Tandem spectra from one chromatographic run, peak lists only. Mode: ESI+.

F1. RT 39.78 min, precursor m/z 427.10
> 20 %: m/z 175.1119,176.1153
5–20 %: m/z 177.1186,203.0341,204.0373,235.0755,264.0737,276.0741,307.0967,308.1001,320.1368,332.1361
≤ 5 %: m/z 69.0707,310.0791,321.1436

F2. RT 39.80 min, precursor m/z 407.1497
> 20 %: m/z 275.0706,307.0968,331.1329,389.1387
5–20 %: m/z 69.0707,152.0709,263.0707,263.1069,279.1020,308.1002,319.0605,332.1358,357.1120,375.1234
≤ 5 %: m/z 247.0757,333.0762

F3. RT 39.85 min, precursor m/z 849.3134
> 20 %: m/z 175.1120,184.0736
5–20 %: m/z 203.0341,307.0968,331.1327,368.1394,393.1343
≤ 5 %: m/z 176.1153,275.0707,347.1275,389.1387

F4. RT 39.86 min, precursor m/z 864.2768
> 20 %: m/z 105.0341,175.1121,249.0663,382.1191
5–20 %: m/z 134.0604,364.1080,383.1230
≤ 5 %: m/z 184.0738,338.1288

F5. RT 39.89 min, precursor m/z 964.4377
> 20 %: m/z 134.0967,175.1121
5–20 %: m/z 86.0972,162.0916,191.0818,281.1289,352.1659,465.2509

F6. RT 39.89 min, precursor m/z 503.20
> 20 %: m/z 175.1121,176.1154,177.1186
5–20 %: m/z 208.0760
≤ 5 %: m/z 182.0968

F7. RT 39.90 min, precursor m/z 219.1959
> 20 %: m/z 57.0708,71.0864,89.0604,107.0708
5–20 %: m/z 59.0501

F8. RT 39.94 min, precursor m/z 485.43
> 20 %: m/z 175.1120,176.1153,177.1185
5–20 %: m/z 116.0710,426.3587,485.4323

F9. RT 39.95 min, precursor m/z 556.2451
> 20 %: m/z 69.0707,74.0972,158.0602,170.0965,173.0963,175.1119,182.0968,184.1123,194.0603,210.0551,212.1071,250.0864,339.1125,367.1077,371.1024,391.1439,395.1028,407.1396,419.1397,423.1344,424.1406,425.1498,434.1270,435.1346,452.1374,453.1445,465.1453,521.2077

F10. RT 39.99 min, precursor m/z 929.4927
> 20 %: m/z 134.0967
5–20 %: m/z 86.0971,162.0916,175.1118,191.0819,281.1285
≤ 5 %: m/z 210.0762

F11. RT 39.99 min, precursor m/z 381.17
> 20 %: m/z 105.0339,134.0602,249.0659
5–20 %: m/z 235.0755,325.0704,338.1284,364.1078
≤ 5 %: m/z 69.0707,313.0704

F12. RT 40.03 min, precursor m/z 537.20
> 20 %: m/z 184.1125,212.1074
5–20 %: m/z 83.0499,170.0967,184.0761,185.1159,196.0763,208.0761,210.0554,213.1109,250.0866
≤ 5 %: m/z 130.0655,158.0605,182.0605,182.0969,222.0918,266.0816,337.2740,483.1664

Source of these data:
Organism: Aspergillus terreus
Instrument: Q Exactive
Title: FAC-MS A terreus
